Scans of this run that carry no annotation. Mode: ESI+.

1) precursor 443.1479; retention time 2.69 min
107.0312 | 11 / 109.0664 | 9 / 136.0832 | 17 / 139.0510 | 13 / 142.0723 | 11 / 152.0676 | 9 / 155.0802 | 11 / 156.9797 | 14 / 163.0696 | 11 / 164.9304 | 11 / 170.1040 | 12 / 179.1072 | 11 / 191.0419 | 13 / 202.1163 | 14 / 233.0700 | 100 / 234.0705 | 27 / 272.8996 | 10 / 275.0184 | 10 / 283.8768 | 10 / 286.1353 | 10 / 301.0520 | 9 / 330.2212 | 8 / 351.8170 | 8 / 359.2341 | 8 / 362.8600 | 13 / 381.2703 | 8 / 385.2200 | 12 / 398.1624 | 9

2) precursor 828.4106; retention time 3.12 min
132.8584 | 12 / 138.0565 | 17 / 157.9349 | 15 / 215.1845 | 14 / 242.1488 | 15 / 276.1186 | 14 / 324.3236 | 12 / 341.2238 | 32 / 357.1648 | 12 / 439.0799 | 16 / 454.1898 | 14 / 481.7500 | 12 / 485.1196 | 15 / 488.1961 | 100 / 488.2901 | 13 / 489.1963 | 27 / 490.1763 | 13 / 520.2006 | 13 / 520.8673 | 12 / 553.3035 | 12 / 556.9142 | 13 / 587.2706 | 12 / 602.0034 | 14 / 692.9861 | 12 / 701.9998 | 15 / 800.8255 | 12 / 810.3884 | 16 / 828.4028 | 34

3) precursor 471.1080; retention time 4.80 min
142.9453 | 10 / 148.9873 | 11 / 153.0741 | 8 / 177.0910 | 8 / 192.8842 | 9 / 203.2168 | 9 / 220.0933 | 8 / 230.9009 | 10 / 247.0486 | 100 / 247.0863 | 8 / 248.0599 | 9 / 249.1816 | 10 / 251.2033 | 10 / 255.1060 | 8 / 256.8711 | 8 / 265.0646 | 9 / 287.0334 | 9 / 291.1092 | 10 / 297.0505 | 10 / 299.0340 | 10 / 299.1234 | 13 / 303.9211 | 9 / 355.2176 | 10 / 356.9881 | 10 / 392.9672 | 9 / 426.1519 | 9 / 427.0263 | 13 / 468.3155 | 10

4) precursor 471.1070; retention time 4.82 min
125.0690 | 8 / 128.9873 | 7 / 169.1097 | 12 / 203.0638 | 8 / 232.8834 | 8 / 235.2067 | 7 / 236.7365 | 7 / 247.0484 | 100 / 248.0538 | 14 / 249.1125 | 7 / 249.9069 | 6 / 251.1181 | 7 / 255.0329 | 7 / 255.0837 | 8 / 256.0720 | 8 / 257.1068 | 9 / 272.0362 | 7 / 278.8684 | 7 / 283.0250 | 7 / 319.2708 | 8 / 325.0791 | 8 / 331.2256 | 7 / 350.1593 | 10 / 351.2574 | 7 / 367.1317 | 7 / 398.9391 | 9 / 411.3180 | 7 / 422.7690 | 7

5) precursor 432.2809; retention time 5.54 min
109.0996 | 29 / 132.0371 | 23 / 154.9391 | 25 / 158.1123 | 26 / 161.0956 | 24 / 161.1486 | 27 / 167.9383 | 23 / 169.0685 | 22 / 173.0513 | 24 / 184.0678 | 22 / 189.0524 | 25 / 197.0057 | 28 / 198.9046 | 21 / 209.0703 | 27 / 227.1378 | 25 / 250.9357 | 22 / 267.0922 | 21 / 268.0612 | 24 / 269.1101 | 22 / 306.0492 | 28 / 309.1519 | 23 / 315.1043 | 23 / 332.8777 | 22 / 334.8389 | 26 / 351.3509 | 22 / 373.0976 | 24 / 407.1846 | 26 / 432.2769 | 100

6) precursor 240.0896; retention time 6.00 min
102.0500 | 6 / 117.0566 | 7 / 118.9264 | 6 / 125.0335 | 6 / 129.0663 | 6 / 140.0606 | 5 / 148.1828 | 6 / 152.0511 | 6 / 153.0597 | 8 / 167.0763 | 7 / 168.0834 | 12 / 169.0916 | 14 / 178.8357 | 5 / 179.0627 | 11 / 180.0654 | 24 / 183.0496 | 7 / 192.0695 | 14 / 193.0774 | 71 / 194.0839 | 100 / 195.0891 | 23 / 196.0914 | 12 / 202.0708 | 7 / 207.0613 | 9 / 210.1003 | 6 / 212.0554 | 6 / 213.1104 | 6 / 222.0759 | 8 / 234.0649 | 6

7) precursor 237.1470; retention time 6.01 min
69.0428 | 11 / 84.0198 | 10 / 93.0450 | 16 / 109.0829 | 14 / 116.0651 | 8 / 118.0717 | 9 / 119.0478 | 12 / 133.0990 | 13 / 136.9237 | 9 / 146.0635 | 13 / 154.9488 | 14 / 166.0656 | 24 / 172.9126 | 12 / 179.0606 | 22 / 180.0686 | 11 / 185.9331 | 11 / 192.0673 | 34 / 193.0764 | 59 / 193.1078 | 16 / 194.0844 | 100 / 194.1169 | 11 / 195.0901 | 10 / 195.9300 | 9 / 199.0867 | 10 / 207.0616 | 16 / 208.9379 | 10 / 212.1249 | 17 / 214.8492 | 15

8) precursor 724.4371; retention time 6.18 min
134.1052 | 5 / 157.0390 | 5 / 210.1173 | 7 / 305.7461 | 5 / 307.0857 | 5 / 313.3208 | 6 / 322.7142 | 5 / 343.1348 | 5 / 346.0165 | 6 / 358.9168 | 6 / 361.0590 | 6 / 417.2406 | 6 / 423.1937 | 6 / 424.8105 | 5 / 436.7518 | 6 / 437.0780 | 6 / 437.1388 | 7 / 437.1946 | 100 / 437.2424 | 10 / 437.5352 | 5 / 438.1975 | 36 / 439.2032 | 12 / 467.1842 | 5 / 471.1366 | 5 / 517.0671 | 5 / 620.1133 | 5 / 667.4792 | 6 / 677.0861 | 5

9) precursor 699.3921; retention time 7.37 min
171.1501 | 13 / 180.1539 | 16 / 184.0753 | 60 / 211.1327 | 13 / 227.2035 | 13 / 251.2063 | 13 / 265.2467 | 14 / 271.7969 | 12 / 283.1434 | 16 / 306.2054 | 12 / 315.1036 | 52 / 333.1131 | 18 / 349.2337 | 12 / 378.2753 | 13 / 386.1484 | 12 / 393.0064 | 13 / 395.2557 | 13 / 403.1191 | 16 / 407.2724 | 27 / 408.2767 | 17 / 414.2661 | 13 / 431.2861 | 24 / 498.3335 | 13 / 503.2518 | 45 / 553.3400 | 29 / 554.3315 | 14 / 561.4025 | 17 / 699.3893 | 100

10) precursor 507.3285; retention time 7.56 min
101.1083 | 13 / 106.0625 | 9 / 111.0821 | 9 / 111.1191 | 11 / 121.0995 | 11 / 135.1146 | 11 / 148.0883 | 12 / 153.1273 | 22 / 154.9957 | 9 / 182.9930 | 10 / 191.1075 | 9 / 207.1372 | 11 / 221.0288 | 9 / 248.8833 | 9 / 279.1570 | 9 / 301.1501 | 9 / 306.1112 | 9 / 345.2479 | 9 / 345.3144 | 9 / 375.1655 | 10 / 377.2281 | 10 / 381.1918 | 9 / 395.2357 | 12 / 422.2416 | 10 / 459.2868 | 10 / 461.1972 | 9 / 505.3464 | 10 / 507.3297 | 100

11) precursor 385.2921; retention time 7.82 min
93.0717 | 9 / 95.0884 | 10 / 97.1059 | 12 / 133.0690 | 14 / 134.0591 | 11 / 134.1120 | 12 / 135.0436 | 9 / 146.1041 | 8 / 160.1103 | 8 / 171.1473 | 14 / 178.0972 | 9 / 184.0781 | 7 / 192.8121 | 10 / 205.1280 | 7 / 211.1067 | 10 / 263.8852 | 7 / 269.8012 | 10 / 273.0301 | 6 / 278.2542 | 7 / 284.1172 | 7 / 309.1791 | 7 / 324.3261 | 18 / 326.2050 | 8 / 350.3783 | 7 / 356.2292 | 13 / 369.3970 | 6 / 380.9510 | 9 / 385.2925 | 100

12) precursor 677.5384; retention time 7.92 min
156.9520 | 12 / 171.0019 | 14 / 184.0741 | 13 / 253.0780 | 14 / 264.2732 | 13 / 266.1766 | 15 / 279.1339 | 13 / 305.2704 | 13 / 307.1835 | 16 / 322.1790 | 13 / 323.2574 | 16 / 347.2565 | 18 / 350.2663 | 100 / 353.2421 | 13 / 355.2774 | 14 / 363.2556 | 13 / 369.2371 | 16 / 376.0286 | 14 / 376.2504 | 13 / 376.3178 | 13 / 377.2607 | 21 / 379.2510 | 14 / 380.2496 | 14 / 389.2718 | 13 / 395.2241 | 14 / 405.2251 | 13 / 411.2172 | 14 / 428.3251 | 15

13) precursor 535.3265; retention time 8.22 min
85.0306 | 19 / 104.0742 | 15 / 118.9699 | 15 / 132.1057 | 15 / 181.1507 | 15 / 224.0211 | 15 / 252.2741 | 22 / 261.1452 | 17 / 264.2703 | 100 / 265.2698 | 12 / 271.1554 | 13 / 281.1705 | 15 / 282.2814 | 21 / 305.2500 | 13 / 314.6671 | 13 / 327.1939 | 12 / 338.8155 | 13 / 343.2019 | 13 / 349.2602 | 13 / 405.7901 | 16 / 409.1727 | 12 / 412.2463 | 13 / 423.2602 | 12 / 437.2619 | 13 / 490.2998 | 13 / 520.5274 | 19 / 533.3582 | 12 / 535.3238 | 73

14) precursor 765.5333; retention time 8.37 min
162.0453 | 10 / 183.9514 | 12 / 203.1088 | 13 / 224.0175 | 10 / 260.8105 | 11 / 319.9562 | 11 / 321.2267 | 11 / 338.2842 | 15 / 347.2642 | 11 / 363.2529 | 10 / 364.2765 | 10 / 367.1846 | 13 / 377.8265 | 10 / 381.2188 | 11 / 405.2628 | 17 / 415.0266 | 11 / 419.7739 | 11 / 437.2856 | 11 / 439.2581 | 12 / 449.3682 | 13 / 475.3049 | 12 / 484.3002 | 10 / 538.5106 | 10 / 578.5292 | 15 / 597.7131 | 11 / 598.3061 | 11 / 699.8827 | 12 / 765.5309 | 100

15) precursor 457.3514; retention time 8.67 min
85.0653 | 9 / 95.0847 | 9 / 101.0704 | 9 / 120.9881 | 7 / 133.0737 | 10 / 133.1012 | 7 / 135.0923 | 7 / 142.9524 | 11 / 146.0779 | 7 / 152.1164 | 7 / 158.0796 | 8 / 169.0916 | 8 / 181.1210 | 8 / 184.0837 | 6 / 193.1906 | 6 / 201.1703 | 7 / 203.0637 | 7 / 213.0320 | 9 / 217.1951 | 7 / 235.1427 | 7 / 247.1680 | 7 / 255.2932 | 8 / 261.1737 | 7 / 358.3149 | 7 / 436.4801 | 7 / 454.5268 | 6 / 455.3551 | 6 / 457.3543 | 100

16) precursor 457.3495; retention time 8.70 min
95.0846 | 8 / 107.0844 | 8 / 119.0477 | 8 / 123.0806 | 8 / 152.0035 | 8 / 156.0989 | 7 / 180.1804 | 8 / 182.1549 | 8 / 191.1788 | 8 / 195.0210 | 9 / 217.0338 | 7 / 225.0750 | 11 / 231.1634 | 8 / 233.0713 | 10 / 267.1306 | 8 / 315.2166 | 9 / 325.2365 | 7 / 338.3135 | 8 / 352.3636 | 11 / 363.0750 | 7 / 373.3042 | 7 / 387.2308 | 12 / 391.2072 | 8 / 411.2047 | 8 / 415.2737 | 8 / 416.3640 | 7 / 419.0168 | 9 / 457.3470 | 100

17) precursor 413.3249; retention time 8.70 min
89.0826 | 12 / 106.0645 | 8 / 111.1121 | 9 / 113.0672 | 12 / 121.0995 | 9 / 140.0722 | 9 / 147.0452 | 11 / 151.0785 | 10 / 153.0534 | 12 / 164.1090 | 10 / 200.0834 | 9 / 203.0749 | 8 / 211.0028 | 8 / 212.0725 | 8 / 213.0637 | 11 / 216.1299 | 10 / 217.1070 | 8 / 217.1919 | 10 / 233.1866 | 9 / 274.1119 | 8 / 277.2704 | 10 / 314.1658 | 11 / 319.3023 | 9 / 332.8081 | 8 / 353.3688 | 8 / 354.2437 | 8 / 411.4744 | 9 / 413.3255 | 100

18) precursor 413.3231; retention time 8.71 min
91.0672 | 9 / 93.0660 | 8 / 95.0846 | 9 / 97.0641 | 8 / 107.0865 | 8 / 109.1006 | 10 / 131.0884 | 8 / 136.9305 | 7 / 139.0741 | 8 / 148.0883 | 9 / 153.0574 | 17 / 156.0864 | 12 / 189.0384 | 9 / 196.0828 | 9 / 196.8881 | 7 / 200.0412 | 10 / 202.0140 | 10 / 205.1893 | 8 / 223.2388 | 10 / 227.1823 | 14 / 249.1404 | 9 / 252.1678 | 8 / 276.2816 | 9 / 353.3314 | 7 / 359.2935 | 9 / 371.1566 | 14 / 410.4618 | 12 / 413.3226 | 100

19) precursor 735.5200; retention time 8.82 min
123.9267 | 10 / 136.8770 | 9 / 164.9172 | 8 / 168.0822 | 8 / 184.0751 | 100 / 185.0790 | 16 / 203.0238 | 8 / 222.1590 | 9 / 299.2885 | 8 / 311.2132 | 7 / 335.2149 | 8 / 341.3035 | 10 / 359.2708 | 13 / 367.1884 | 9 / 371.6507 | 8 / 371.7120 | 9 / 375.2924 | 7 / 390.3309 | 9 / 392.2931 | 9 / 393.3296 | 7 / 407.2759 | 7 / 421.2540 | 11 / 441.2973 | 10 / 487.0908 | 7 / 591.5298 | 21 / 695.4725 | 8 / 726.3265 | 8 / 735.5195 | 83

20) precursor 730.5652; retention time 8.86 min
81.0278 | 10 / 85.1056 | 13 / 93.0699 | 12 / 117.0898 | 10 / 131.0758 | 10 / 133.0856 | 26 / 134.0892 | 16 / 155.1815 | 16 / 165.1727 | 10 / 176.0976 | 10 / 184.0745 | 100 / 185.0802 | 10 / 190.0045 | 10 / 195.1239 | 11 / 255.2678 | 10 / 299.2878 | 14 / 333.2576 | 10 / 353.1674 | 10 / 373.2738 | 10 / 389.3010 | 15 / 391.2823 | 14 / 404.7650 | 10 / 417.3020 | 19 / 421.2551 | 18 / 459.2956 | 12 / 562.2694 | 12 / 591.5333 | 16 / 674.9832 | 10

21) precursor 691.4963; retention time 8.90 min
133.0852 | 7 / 134.0846 | 12 / 134.1099 | 7 / 157.0815 | 7 / 177.1173 | 8 / 184.0726 | 13 / 235.0970 | 7 / 272.2592 | 7 / 291.2311 | 8 / 335.2169 | 10 / 349.2708 | 7 / 351.2537 | 7 / 358.8306 | 7 / 363.2685 | 7 / 375.2811 | 7 / 376.2445 | 7 / 379.2502 | 6 / 383.2179 | 7 / 391.2950 | 7 / 393.3178 | 6 / 398.2530 | 8 / 405.3732 | 9 / 411.1487 | 7 / 419.3051 | 7 / 421.2725 | 8 / 504.4222 | 8 / 689.4736 | 7 / 691.4982 | 100

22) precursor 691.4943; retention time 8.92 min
133.1012 | 11 / 184.0271 | 11 / 184.0772 | 21 / 193.0276 | 11 / 242.1034 | 11 / 285.0833 | 9 / 285.2276 | 10 / 289.0911 | 10 / 310.8770 | 11 / 323.1823 | 10 / 333.2654 | 10 / 338.1749 | 10 / 350.2782 | 10 / 351.2871 | 10 / 363.2457 | 11 / 365.2943 | 11 / 384.4160 | 10 / 406.2981 | 11 / 418.2951 | 10 / 420.2998 | 11 / 421.2906 | 10 / 485.8768 | 10 / 509.1834 | 10 / 521.5202 | 12 / 553.5413 | 10 / 558.3453 | 13 / 560.4891 | 13 / 691.4973 | 100

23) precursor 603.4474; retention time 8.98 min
83.0861 | 10 / 120.0848 | 11 / 120.9687 | 12 / 123.1163 | 11 / 125.0693 | 11 / 141.0860 | 10 / 181.1535 | 9 / 195.0022 | 9 / 219.1333 | 10 / 221.0619 | 10 / 222.1982 | 11 / 229.0143 | 11 / 280.2814 | 11 / 287.8359 | 10 / 301.1469 | 18 / 335.2233 | 10 / 348.2952 | 10 / 357.3755 | 10 / 409.2693 | 10 / 433.3554 | 9 / 460.0722 | 9 / 473.4275 | 10 / 484.1662 | 9 / 521.4006 | 9 / 531.5054 | 10 / 543.3733 | 9 / 574.3683 | 9 / 603.4432 | 100

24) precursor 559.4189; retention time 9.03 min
147.0646 | 11 / 161.8457 | 17 / 164.0099 | 15 / 166.1194 | 14 / 177.0803 | 13 / 199.1035 | 11 / 231.0984 | 13 / 250.1772 | 14 / 251.0847 | 11 / 252.1082 | 13 / 265.1481 | 12 / 279.1881 | 14 / 279.2303 | 12 / 303.1522 | 10 / 320.2767 | 10 / 333.2728 | 11 / 347.2937 | 13 / 361.2974 | 11 / 400.2509 | 11 / 418.4926 | 11 / 424.2458 | 10 / 426.1353 | 13 / 499.3126 | 14 / 517.3306 | 12 / 518.3151 | 11 / 526.4710 | 15 / 557.4042 | 11 / 559.4202 | 100

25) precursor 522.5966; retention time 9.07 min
97.0700 | 6 / 113.0693 | 6 / 129.0933 | 6 / 133.0690 | 6 / 142.1026 | 6 / 145.1782 | 6 / 161.1345 | 8 / 183.1306 | 9 / 184.0727 | 10 / 192.1365 | 6 / 214.0920 | 6 / 226.0351 | 7 / 240.0939 | 7 / 252.2688 | 10 / 264.1231 | 6 / 264.2686 | 19 / 265.2689 | 22 / 276.1693 | 7 / 281.1298 | 6 / 282.2759 | 10 / 293.9372 | 6 / 295.1794 | 6 / 375.2731 | 6 / 377.3013 | 8 / 441.2183 | 6 / 464.9783 | 6 / 478.3432 | 6 / 522.5967 | 100

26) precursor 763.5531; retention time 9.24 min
105.0721 | 14 / 122.1079 | 11 / 123.1160 | 12 / 177.1252 | 11 / 184.0749 | 100 / 185.0741 | 35 / 186.0849 | 17 / 239.2356 | 12 / 274.3063 | 13 / 328.1829 | 12 / 373.2354 | 14 / 379.1611 | 11 / 395.2636 | 16 / 407.2804 | 14 / 419.2451 | 12 / 423.3045 | 12 / 431.3169 | 12 / 436.3057 | 15 / 456.2802 | 15 / 465.3089 | 12 / 467.3736 | 11 / 467.5370 | 12 / 482.2513 | 13 / 497.3399 | 14 / 577.5220 | 18 / 586.3672 | 17 / 621.9863 | 12 / 763.5573 | 52

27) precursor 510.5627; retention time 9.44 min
83.0879 | 9 / 95.0849 | 10 / 129.0688 | 8 / 132.1035 | 9 / 133.0671 | 8 / 133.1015 | 9 / 135.1157 | 8 / 163.1179 | 10 / 171.2155 | 9 / 183.1280 | 10 / 184.0733 | 10 / 189.1176 | 9 / 202.0373 | 8 / 243.0606 | 9 / 254.2836 | 17 / 255.0556 | 10 / 268.2991 | 8 / 282.3174 | 17 / 284.2958 | 9 / 286.3125 | 21 / 321.2385 | 10 / 323.2081 | 9 / 369.1233 | 10 / 409.2413 | 9 / 492.5546 | 16 / 508.5529 | 15 / 508.5893 | 24 / 510.5619 | 100

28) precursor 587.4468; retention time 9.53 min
95.0847 | 10 / 121.0668 | 9 / 146.0659 | 8 / 149.0746 | 8 / 156.1413 | 8 / 165.1191 | 9 / 167.0918 | 9 / 198.1119 | 11 / 232.2135 | 9 / 250.1646 | 9 / 258.1533 | 8 / 292.1648 | 8 / 301.0447 | 9 / 305.2114 | 15 / 317.2480 | 10 / 323.1825 | 9 / 331.3234 | 8 / 332.3046 | 8 / 345.2408 | 10 / 359.2186 | 8 / 367.3451 | 9 / 373.3008 | 8 / 422.3073 | 9 / 426.3200 | 9 / 455.3213 | 8 / 530.3519 | 8 / 540.3810 | 9 / 587.4431 | 100

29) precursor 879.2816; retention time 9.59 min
105.0722 | 2 / 116.0502 | 4 / 269.0090 | 2 / 283.0266 | 3 / 286.0342 | 3 / 305.9935 | 2 / 378.2873 | 2 / 381.1303 | 2 / 410.8710 | 2 / 463.2408 | 2 / 469.4779 | 2 / 470.1617 | 2 / 470.8917 | 2 / 471.1052 | 100 / 472.1096 | 21 / 473.1028 | 62 / 473.2065 | 2 / 474.1063 | 16 / 475.1011 | 5 / 476.0984 | 3 / 477.2537 | 2 / 520.2053 | 2 / 597.2333 | 2 / 603.5363 | 3 / 604.5324 | 3 / 618.5150 | 2 / 725.5889 | 2 / 875.5732 | 4

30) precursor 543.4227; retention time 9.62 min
111.0788 | 14 / 113.1329 | 18 / 124.0951 | 22 / 133.0653 | 17 / 148.0764 | 14 / 151.0763 | 15 / 155.0702 | 14 / 156.0669 | 15 / 161.0642 | 26 / 179.0710 | 14 / 185.0846 | 17 / 207.0658 | 44 / 212.1221 | 16 / 223.0907 | 15 / 225.0793 | 36 / 244.9979 | 14 / 258.1353 | 23 / 265.1692 | 15 / 269.1557 | 14 / 281.1403 | 21 / 301.9111 | 14 / 331.2331 | 15 / 371.3334 | 19 / 432.2424 | 15 / 433.3714 | 15 / 480.5290 | 17 / 482.3870 | 39 / 543.4208 | 100

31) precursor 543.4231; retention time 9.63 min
128.0388 | 19 / 135.0833 | 17 / 156.0694 | 14 / 165.1091 | 20 / 166.1221 | 14 / 179.0741 | 17 / 185.0780 | 20 / 189.0580 | 30 / 207.0667 | 33 / 207.1091 | 15 / 208.0695 | 17 / 209.0445 | 16 / 215.8938 | 16 / 220.8786 | 17 / 225.0742 | 31 / 258.1333 | 16 / 264.2622 | 15 / 267.0891 | 15 / 304.2299 | 15 / 344.3185 | 14 / 346.3132 | 18 / 434.2533 | 22 / 451.7111 | 17 / 455.3982 | 15 / 482.3831 | 18 / 482.9814 | 19 / 540.4742 | 15 / 543.4227 | 100

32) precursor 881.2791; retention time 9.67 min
132.9730 | 9 / 262.7634 | 10 / 267.0013 | 9 / 290.7771 | 8 / 351.2504 | 9 / 367.1931 | 8 / 415.1738 | 10 / 443.2106 | 9 / 471.1044 | 100 / 471.2366 | 13 / 471.2872 | 8 / 472.1051 | 26 / 472.1721 | 10 / 473.1073 | 88 / 474.1035 | 18 / 475.1046 | 18 / 522.6065 | 12 / 527.2988 | 11 / 528.3094 | 9 / 582.2586 | 11 / 586.4163 | 9 / 609.2826 | 8 / 620.2880 | 8 / 637.3898 | 9 / 640.4044 | 8 / 675.4025 | 9 / 731.4210 | 8 / 732.4428 | 10

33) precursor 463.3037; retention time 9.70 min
95.0847 | 13 / 109.1065 | 12 / 124.0905 | 14 / 137.1006 | 12 / 141.0598 | 11 / 142.0555 | 12 / 152.0919 | 14 / 163.1176 | 12 / 165.0885 | 12 / 214.2599 | 14 / 242.2830 | 20 / 250.1081 | 13 / 255.2393 | 13 / 330.9111 | 13 / 351.1786 | 18 / 353.1984 | 14 / 355.3412 | 12 / 376.7577 | 11 / 394.4186 | 12 / 407.2407 | 19 / 415.3391 | 14 / 415.3669 | 12 / 460.2421 | 11 / 460.3871 | 16 / 461.2874 | 18 / 461.3791 | 12 / 461.4625 | 12 / 463.3040 | 100

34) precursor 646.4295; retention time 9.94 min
150.0616 | 11 / 193.0913 | 12 / 199.8784 | 15 / 203.1799 | 13 / 211.0811 | 16 / 221.1945 | 16 / 234.1519 | 12 / 260.1308 | 13 / 263.1467 | 13 / 287.2388 | 16 / 341.3018 | 13 / 359.8933 | 14 / 361.2256 | 11 / 361.3201 | 11 / 373.2970 | 12 / 375.3163 | 18 / 417.2798 | 13 / 420.2756 | 11 / 473.0980 | 13 / 474.2831 | 15 / 584.3933 | 11 / 584.5638 | 12 / 585.3903 | 13 / 586.4073 | 19 / 587.4112 | 12 / 644.4075 | 17 / 644.4775 | 12 / 646.4314 | 100

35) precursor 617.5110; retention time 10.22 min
101.0705 | 26 / 164.1476 | 13 / 165.0912 | 12 / 165.1653 | 13 / 215.1496 | 12 / 221.1918 | 12 / 227.2098 | 12 / 266.1705 | 14 / 277.1783 | 13 / 293.1750 | 13 / 336.1424 | 15 / 337.2914 | 12 / 338.2814 | 12 / 341.2953 | 12 / 342.2965 | 13 / 349.2773 | 13 / 389.3272 | 12 / 405.3017 | 14 / 406.3348 | 14 / 440.3347 | 13 / 477.3624 | 14 / 486.4692 | 14 / 505.2886 | 18 / 525.3610 | 13 / 596.5294 | 12 / 601.4916 | 14 / 615.4866 | 100 / 617.5107 | 57

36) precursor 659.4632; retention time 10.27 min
101.0723 | 64 / 124.0862 | 64 / 133.0862 | 64 / 183.1354 | 57 / 215.0091 | 76 / 223.1235 | 80 / 223.1823 | 71 / 227.2092 | 69 / 251.1385 | 61 / 264.2340 | 71 / 269.1421 | 83 / 279.1483 | 61 / 308.1978 | 60 / 309.0742 | 67 / 319.1495 | 58 / 331.0406 | 61 / 353.2037 | 57 / 357.2691 | 62 / 370.3604 | 65 / 444.3511 | 65 / 459.2609 | 66 / 489.4185 | 61 / 520.5441 | 58 / 547.3271 | 100 / 599.4371 | 70 / 656.4526 | 62 / 657.4885 | 76 / 657.5482 | 82

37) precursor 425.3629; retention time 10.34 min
97.1052 | 14 / 101.0696 | 22 / 106.0625 | 14 / 107.0864 | 13 / 109.1035 | 23 / 111.1184 | 11 / 119.0845 | 13 / 121.1016 | 11 / 123.1158 | 10 / 124.0882 | 12 / 128.0677 | 11 / 133.0965 | 11 / 141.1257 | 12 / 147.1098 | 14 / 163.1478 | 13 / 199.0303 | 11 / 255.0801 | 12 / 276.1130 | 13 / 279.1634 | 11 / 296.3480 | 11 / 331.2577 | 15 / 353.2640 | 12 / 364.2271 | 10 / 381.3196 | 11 / 387.4027 | 12 / 423.1352 | 21 / 423.2286 | 12 / 425.3593 | 100

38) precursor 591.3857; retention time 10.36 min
78.8876 | 10 / 86.0948 | 13 / 103.0562 | 11 / 124.0903 | 16 / 133.0912 | 11 / 137.0978 | 11 / 163.0004 | 12 / 163.1476 | 10 / 165.0638 | 9 / 202.0363 | 9 / 203.1198 | 10 / 212.0606 | 9 / 213.0781 | 21 / 230.2482 | 11 / 233.2348 | 10 / 264.2686 | 24 / 285.1260 | 10 / 313.2697 | 14 / 349.1696 | 12 / 383.3285 | 10 / 424.1995 | 10 / 438.7785 | 10 / 445.4364 | 10 / 479.2607 | 30 / 495.2928 | 10 / 533.3801 | 13 / 543.4798 | 11 / 591.3855 | 100

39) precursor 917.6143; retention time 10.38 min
259.1723 | 10 / 415.1747 | 63 / 416.1808 | 9 / 471.2395 | 71 / 472.2458 | 24 / 527.3012 | 100 / 528.3020 | 56 / 529.3109 | 9 / 563.2335 | 25 / 564.2285 | 13 / 581.2365 | 57 / 582.2426 | 24 / 583.3633 | 16 / 584.3693 | 8 / 619.2943 | 20 / 620.2957 | 12 / 637.2994 | 49 / 638.3070 | 26 / 675.3529 | 20 / 676.3594 | 21 / 693.3643 | 36 / 694.3652 | 24 / 695.3706 | 8 / 731.4217 | 17 / 732.4153 | 16 / 749.4264 | 13 / 750.4374 | 10 / 787.4751 | 8

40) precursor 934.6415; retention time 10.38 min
219.1792 | 14 / 259.1690 | 19 / 415.1772 | 33 / 416.1827 | 13 / 471.2399 | 57 / 472.2451 | 19 / 489.2491 | 13 / 527.3003 | 76 / 528.3121 | 43 / 564.2209 | 16 / 581.2411 | 49 / 582.2474 | 21 / 583.3607 | 46 / 619.2975 | 31 / 620.2977 | 14 / 637.3009 | 60 / 638.3029 | 45 / 639.4377 | 26 / 675.3542 | 28 / 676.3551 | 16 / 693.3637 | 100 / 694.3716 | 46 / 695.3685 | 16 / 731.4181 | 22 / 749.4244 | 81 / 750.4328 | 17 / 805.4848 | 15 / 934.6448 | 35

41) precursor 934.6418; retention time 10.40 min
219.1747 | 13 / 415.1788 | 40 / 471.2421 | 77 / 527.3000 | 100 / 528.3057 | 46 / 529.3102 | 33 / 563.2332 | 16 / 581.2401 | 66 / 582.2407 | 12 / 583.2565 | 12 / 583.3634 | 24 / 619.2951 | 12 / 637.3018 | 93 / 638.3043 | 66 / 639.4287 | 26 / 640.4341 | 12 / 675.3575 | 32 / 693.3638 | 97 / 694.3710 | 67 / 695.3633 | 19 / 731.4145 | 52 / 732.4182 | 24 / 733.3939 | 12 / 749.4244 | 98 / 750.4284 | 29 / 805.5020 | 16 / 862.5756 | 18 / 934.6371 | 48

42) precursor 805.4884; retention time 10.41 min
95.1041 | 9 / 265.9931 | 10 / 266.9980 | 10 / 283.2707 | 9 / 308.3031 | 9 / 324.1971 | 9 / 415.0314 | 11 / 415.1754 | 100 / 416.1783 | 18 / 471.2406 | 56 / 472.2393 | 43 / 473.2396 | 12 / 508.2021 | 9 / 527.3029 | 52 / 528.3066 | 28 / 563.2286 | 17 / 563.3215 | 10 / 564.2219 | 21 / 565.2480 | 10 / 581.2395 | 12 / 582.2443 | 17 / 583.3647 | 15 / 619.2958 | 14 / 620.3082 | 11 / 637.3073 | 16 / 675.3586 | 14 / 731.3985 | 14 / 787.5048 | 9

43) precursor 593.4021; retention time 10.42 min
109.1017 | 10 / 111.0663 | 9 / 119.0870 | 9 / 149.8086 | 10 / 163.0112 | 11 / 175.0312 | 9 / 184.0705 | 9 / 193.0528 | 9 / 213.0755 | 18 / 214.0768 | 17 / 263.1664 | 9 / 271.1652 | 10 / 284.3123 | 9 / 298.1206 | 11 / 298.2871 | 12 / 299.1752 | 11 / 337.2695 | 11 / 365.1969 | 11 / 369.3599 | 9 / 421.3526 | 10 / 479.2722 | 10 / 481.2769 | 30 / 531.3951 | 10 / 533.3839 | 19 / 535.3904 | 15 / 546.4911 | 10 / 591.3876 | 39 / 593.4054 | 100

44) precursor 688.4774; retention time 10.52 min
101.0726 | 14 / 124.0851 | 12 / 133.0877 | 9 / 147.8324 | 10 / 151.1229 | 9 / 187.0735 | 13 / 205.0858 | 28 / 221.1504 | 9 / 233.0822 | 12 / 251.0921 | 42 / 252.0996 | 13 / 260.1631 | 10 / 269.1028 | 100 / 290.1944 | 10 / 325.1638 | 54 / 421.2301 | 13 / 437.2993 | 11 / 447.3449 | 11 / 453.3263 | 9 / 459.2537 | 12 / 519.2912 | 14 / 575.3519 | 17 / 579.3156 | 13 / 599.2075 | 9 / 631.4158 | 36 / 685.4875 | 9 / 686.4581 | 40 / 688.4792 | 76

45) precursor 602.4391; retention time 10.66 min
58.9054 | 4 / 105.0679 | 5 / 117.0908 | 5 / 126.0177 | 4 / 161.0619 | 7 / 179.0728 | 25 / 179.1067 | 4 / 181.0834 | 5 / 189.0562 | 15 / 200.8517 | 4 / 207.0652 | 34 / 208.0707 | 6 / 225.0773 | 100 / 226.0812 | 13 / 281.1384 | 9 / 299.1504 | 9 / 321.1394 | 9 / 433.2571 | 24 / 488.2959 | 7 / 489.3136 | 6 / 490.3146 | 11 / 493.2782 | 15 / 494.2711 | 5 / 494.2828 | 4 / 545.3820 | 26 / 546.4365 | 5 / 600.4272 | 11 / 602.4372 | 45

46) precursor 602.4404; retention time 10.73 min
111.0809 | 8 / 135.0809 | 9 / 148.0886 | 8 / 167.1407 | 9 / 179.0681 | 22 / 180.0821 | 9 / 194.9909 | 8 / 196.1167 | 8 / 207.0710 | 21 / 208.0713 | 8 / 208.1171 | 8 / 225.0772 | 27 / 225.1009 | 8 / 228.1215 | 8 / 264.1054 | 9 / 266.1413 | 9 / 282.1445 | 8 / 306.2474 | 10 / 357.2400 | 9 / 383.1588 | 9 / 433.3095 | 8 / 476.3943 | 8 / 490.3116 | 8 / 493.2794 | 9 / 539.4717 | 8 / 600.4228 | 10 / 600.4711 | 8 / 602.4407 | 100

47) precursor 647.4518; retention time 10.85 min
124.0862 | 9 / 137.1075 | 9 / 154.0594 | 9 / 157.1215 | 9 / 165.1115 | 8 / 202.1245 | 10 / 219.2153 | 10 / 230.1463 | 11 / 241.1611 | 11 / 243.0943 | 11 / 247.1649 | 10 / 252.2707 | 10 / 254.0720 | 9 / 262.2493 | 15 / 264.2702 | 49 / 281.1402 | 8 / 296.2904 | 11 / 314.2755 | 9 / 385.2546 | 8 / 443.3426 | 8 / 478.1614 | 9 / 535.3268 | 21 / 536.3640 | 10 / 628.6180 | 14 / 630.6084 | 15 / 644.5535 | 9 / 645.4655 | 9 / 647.4507 | 100

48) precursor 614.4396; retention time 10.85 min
117.0889 | 7 / 124.0840 | 7 / 165.1396 | 9 / 175.1441 | 10 / 199.0979 | 8 / 204.1353 | 7 / 219.1329 | 9 / 244.0808 | 7 / 313.2755 | 7 / 313.3282 | 9 / 316.1247 | 7 / 339.2946 | 7 / 365.3477 | 7 / 369.2104 | 8 / 372.1793 | 9 / 377.2903 | 7 / 390.1884 | 12 / 403.3588 | 8 / 413.2715 | 7 / 427.1700 | 7 / 501.0841 | 7 / 501.2621 | 7 / 502.3125 | 24 / 503.2935 | 7 / 503.3258 | 23 / 558.9188 | 8 / 612.6131 | 11 / 614.4379 | 100

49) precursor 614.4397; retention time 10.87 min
107.0907 | 6 / 125.0980 | 5 / 138.1078 | 6 / 181.0462 | 6 / 207.1250 | 5 / 211.1100 | 6 / 213.1133 | 5 / 217.2065 | 5 / 219.0388 | 6 / 231.1486 | 8 / 263.2402 | 5 / 298.2782 | 6 / 301.1447 | 6 / 315.1945 | 5 / 324.1338 | 5 / 342.2999 | 5 / 349.1484 | 6 / 356.0685 | 9 / 373.2356 | 5 / 381.8522 | 6 / 390.1877 | 9 / 439.3629 | 6 / 469.5551 | 6 / 502.3185 | 23 / 503.3223 | 11 / 504.3214 | 8 / 611.5243 | 5 / 614.4413 | 100

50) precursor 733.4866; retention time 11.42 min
117.0588 | 9 / 184.0743 | 38 / 195.0769 | 9 / 261.0936 | 8 / 264.2766 | 9 / 265.2761 | 8 / 267.1214 | 8 / 279.0867 | 11 / 327.2836 | 8 / 361.3090 | 8 / 399.1821 | 8 / 409.2246 | 11 / 449.2127 | 8 / 449.3312 | 8 / 455.1944 | 8 / 455.4913 | 8 / 488.8129 | 10 / 552.5369 | 8 / 561.3270 | 12 / 589.5296 | 8 / 617.5013 | 8 / 618.5096 | 11 / 621.3566 | 10 / 622.3899 | 11 / 673.4772 | 21 / 730.5321 | 16 / 731.5420 | 9 / 733.4871 | 100

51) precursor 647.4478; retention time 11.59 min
94.0639 | 10 / 101.0765 | 13 / 110.1066 | 12 / 124.0861 | 11 / 131.9775 | 10 / 135.1176 | 13 / 144.0596 | 10 / 152.0574 | 9 / 164.0836 | 12 / 226.9278 | 11 / 237.2259 | 12 / 252.2684 | 17 / 264.2687 | 100 / 265.2672 | 20 / 279.0873 | 10 / 282.2821 | 27 / 304.1494 | 17 / 321.2839 | 10 / 476.3197 | 10 / 521.4201 | 14 / 630.6131 | 12 / 631.6215 | 16 / 644.6073 | 10 / 645.5034 | 15 / 645.5353 | 11 / 645.5867 | 14 / 645.6335 | 10 / 647.4500 | 77

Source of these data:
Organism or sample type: Pseudomonas aeruginosa
Acquired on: maXis
Treatment: no bicarbonate (control)
Strain: PAO1
Dataset: Bicarbonate and Pseudomonas 3D
Repository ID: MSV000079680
